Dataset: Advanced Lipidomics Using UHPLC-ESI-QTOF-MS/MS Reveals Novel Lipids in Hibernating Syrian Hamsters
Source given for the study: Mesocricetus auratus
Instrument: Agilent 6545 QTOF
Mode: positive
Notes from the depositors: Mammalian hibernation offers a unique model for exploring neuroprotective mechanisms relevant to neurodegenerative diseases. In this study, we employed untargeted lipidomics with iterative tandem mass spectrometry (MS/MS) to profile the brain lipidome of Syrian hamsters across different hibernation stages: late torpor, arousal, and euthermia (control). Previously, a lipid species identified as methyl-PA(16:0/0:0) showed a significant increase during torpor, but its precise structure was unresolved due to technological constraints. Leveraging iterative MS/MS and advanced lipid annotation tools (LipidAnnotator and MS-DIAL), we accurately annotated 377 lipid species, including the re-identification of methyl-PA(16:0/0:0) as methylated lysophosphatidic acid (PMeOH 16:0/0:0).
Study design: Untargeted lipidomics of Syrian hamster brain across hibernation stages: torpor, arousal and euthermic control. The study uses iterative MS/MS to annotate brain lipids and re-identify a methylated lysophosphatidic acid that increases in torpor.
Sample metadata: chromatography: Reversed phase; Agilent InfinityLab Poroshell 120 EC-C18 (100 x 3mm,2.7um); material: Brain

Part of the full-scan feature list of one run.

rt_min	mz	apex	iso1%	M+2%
1.40	233.227	5.1e2	-	-
1.40	342.300	5.4e2	-	-
1.40	102.091	5.0e2	-	-
1.41	403.317	1.6e3	32	-
1.41	489.368	1.0e3	50	-
1.41	427.316	1.2e3	-	-
1.43	236.127	6.4e2	-	-
1.44	388.322	6.6e2	-	-
1.44	523.373	5.0e2	-	-
1.44	295.226	2.2e3	-	-
1.44	351.251	1.9e3	22	-
1.44	367.245	1.5e3	-	-
1.44	309.241	7.3e2	-	-
1.44	135.044	6.2e2	-	-
1.44	477.350	4.9e2	-	-
1.45	349.235	6.2e2	-	-
1.45	387.321	1.5e3	-	-
1.45	261.221	1.4e3	22	-
1.45	277.216	1.2e3	-	-
1.45	293.248	1.1e3	-	-
1.45	540.330	9.8e2	-	-
1.45	233.226	7.5e2	-	-
1.45	687.335	7.0e2	-	-
1.45	564.362	5.1e2	-	-
1.45	440.270	5.1e2	-	-
1.46	476.342	1.5e3	29	-
1.46	164.930	1.0e3	-	-
1.46	367.224	6.6e2	-	-
1.46	506.323	1.2e3	28	-
1.46	243.210	7.5e2	-	-
1.46	428.319	4.8e2	-	-
1.47	439.267	1.3e3	-	-
1.47	455.241	5.2e2	-	-
1.48	353.274	6.8e2	-	-
1.48	169.122	6.0e2	-	-
1.48	114.092	1.5e3	-	-
1.48	496.303	1.3e3	36	-
1.48	316.234	5.1e2	-	-
1.48	296.230	5.0e2	-	-
1.49	253.216	4.9e2	-	-
1.49	419.291	4.8e2	-	-
1.49	288.253	4.8e2	-	-
1.50	411.272	4.8e2	-	-
1.50	670.392	5.3e2	-	-
1.50	408.368	5.2e2	-	-
1.51	324.289	7.2e2	-	-
1.51	286.233	4.7e2	-	-
1.52	400.353	1.6e3	-	-
1.52	522.319	1.5e3	32	-
1.52	176.139	5.3e2	-	-
1.52	416.347	9.2e2	-	-
1.52	401.350	9.0e2	-	-
1.53	465.362	4.7e2	-	-
1.53	341.264	1.0e3	-	-
1.53	398.336	8.2e2	-	-
1.53	399.325	6.9e2	-	-
1.53	652.383	4.7e2	-	-
1.55	433.331	1.0e3	-	-
1.55	381.311	7.8e2	-	-
1.55	411.274	6.0e2	-	-
1.55	250.143	5.3e2	-	-
1.56	676.382	8.0e2	-	-
1.56	491.383	7.0e2	-	-
1.56	372.293	5.5e2	-	-
1.56	369.266	5.3e2	-	-
1.57	226.134	5.6e2	-	-
1.57	515.348	5.6e2	-	-
1.57	305.296	4.6e2	-	-
1.57	327.252	5.1e2	-	-
1.58	233.226	5.1e2	-	-
1.58	105.110	4.7e2	-	-
1.59	690.396	1.3e3	37	-
1.59	417.337	8.8e2	-	-
1.59	413.293	6.6e2	-	-
1.59	405.287	5.6e2	-	-
1.59	468.389	9.0e2	-	-
1.59	525.282	6.7e2	-	-
1.59	463.338	6.7e2	-	-
1.59	682.427	5.4e2	-	-
1.59	314.269	5.0e2	-	-
1.59	356.291	4.5e2	-	-
1.60	583.335	7.9e2	-	-
1.61	386.308	8.1e2	-	-
1.62	149.023	9.9e2	-	-
1.62	406.316	5.9e2	-	-
1.62	447.342	7.0e2	-	-
1.62	103.131	6.5e2	-	-
1.62	147.114	5.2e2	-	-
1.63	323.258	8.6e2	-	-
1.63	263.237	8.3e2	-	-
1.63	411.270	6.9e2	-	-
1.63	459.343	5.8e2	-	-
1.63	293.247	5.2e2	-	-
1.63	287.207	5.2e2	-	-
1.63	223.064	2.2e3	-	-
1.64	297.082	2.2e3	-	-
1.64	650.366	1.8e3	31	-
1.64	316.284	8.8e2	-	-
1.64	298.083	7.6e2	-	-
1.64	371.101	7.0e2	-	-
1.64	299.080	5.0e2	-	-
1.64	395.277	1.7e3	32	-
1.64	372.311	1.5e3	36	-
1.64	539.298	1.4e3	36	-
1.64	389.111	1.4e3	38	23
1.64	664.382	1.2e3	-	-
1.64	149.045	8.5e2	-	-
1.64	720.443	5.5e2	-	-
1.64	337.274	5.5e2	-	-
1.64	281.051	4.9e2	-	-
1.65	427.310	9.6e2	-	-
1.65	706.356	5.7e2	-	-
1.65	224.064	5.5e2	-	-
1.65	305.247	5.4e2	-	-
1.65	708.408	6.3e2	-	-
1.66	692.412	7.1e2	-	-
1.66	671.395	5.6e2	-	-
1.66	724.403	4.9e2	-	-
1.67	706.388	5.4e2	-	-
1.68	489.368	1.8e3	27	-
1.68	353.269	1.3e3	-	-
1.68	393.261	5.9e2	-	-
1.68	608.319	5.9e2	-	-
1.68	386.325	1.3e3	-	-
1.68	413.302	5.6e2	-	-
1.69	670.392	1.5e3	-	-
1.69	387.325	6.2e2	-	-
1.69	254.138	5.5e2	-	-
1.69	347.255	4.9e2	-	-
1.69	126.111	4.8e2	-	-
1.69	273.184	5.1e2	-	-
1.69	594.340	4.7e2	-	-
1.70	680.341	1.2e3	34	-
1.70	397.293	8.8e2	-	-
1.70	268.235	6.0e2	-	-
1.70	473.373	5.9e2	46	-
1.70	668.377	5.2e2	-	-
1.70	609.350	4.6e2	-	-
1.70	357.303	1.5e3	-	-
1.70	300.201	4.7e2	-	-
1.71	611.367	1.1e3	-	-
1.71	682.393	8.4e2	59	-
1.71	186.912	7.7e2	-	-
1.71	626.366	6.1e2	-	-
1.71	380.336	4.9e2	-	-
1.72	652.382	1.9e3	43	21
1.72	666.397	1.8e3	46	-
1.72	640.381	7.8e2	44	-
1.72	680.414	9.0e2	-	-
1.72	371.326	7.6e2	-	-
1.72	374.326	6.6e2	-	-
1.72	321.240	6.3e2	-	-
1.72	274.274	6.0e2	-	-
1.72	124.112	4.9e2	-	-
1.72	553.314	4.8e2	-	-
1.73	281.247	1.4e3	-	-
1.73	299.258	6.1e2	-	-
1.73	445.329	4.9e2	-	-
1.73	279.093	4.6e2	-	-
1.74	668.411	9.0e2	-	-
1.74	332.331	8.9e2	-	-
1.74	433.361	6.3e2	-	-
1.74	373.296	1.1e3	40	-
1.74	521.394	1.0e3	49	-
1.74	412.305	9.8e2	-	-
1.75	368.280	9.5e2	-	-
1.75	426.333	7.6e2	-	-
1.75	413.289	6.8e2	-	-
1.75	230.248	6.0e2	-	-
1.75	443.344	5.8e2	-	-
1.76	682.428	1.1e3	-	-
1.76	449.324	6.0e2	-	-
1.76	381.311	6.0e2	-	-
1.76	400.352	4.7e2	-	-
1.77	444.334	5.4e2	-	-
1.77	302.268	5.3e2	-	-
1.77	623.367	1.4e3	33	-
1.77	628.346	9.4e2	32	-
1.77	622.371	6.6e2	-	-
1.77	565.313	6.3e2	56	-
1.77	323.257	5.5e2	-	-
1.78	720.444	7.9e2	-	-
1.78	642.361	5.4e2	-	-
1.78	468.308	6.0e2	-	-
1.78	401.347	5.4e2	-	-
1.79	383.327	1.8e3	26	-
1.79	325.274	1.6e3	-	-
1.79	625.382	4.7e2	-	-
1.79	582.339	4.6e2	-	-
1.80	398.313	2.2e3	-	-
1.80	638.402	1.7e3	-	-
1.80	694.428	1.4e3	40	-
1.80	710.424	6.5e2	-	-
1.80	328.284	6.1e2	-	-
1.80	476.306	5.3e2	-	-
1.80	307.263	1.1e3	-	-
1.80	696.442	8.4e2	-	-
1.80	400.305	8.1e2	-	-
1.80	347.256	7.7e2	-	-
1.81	494.324	1.6e3	-	-
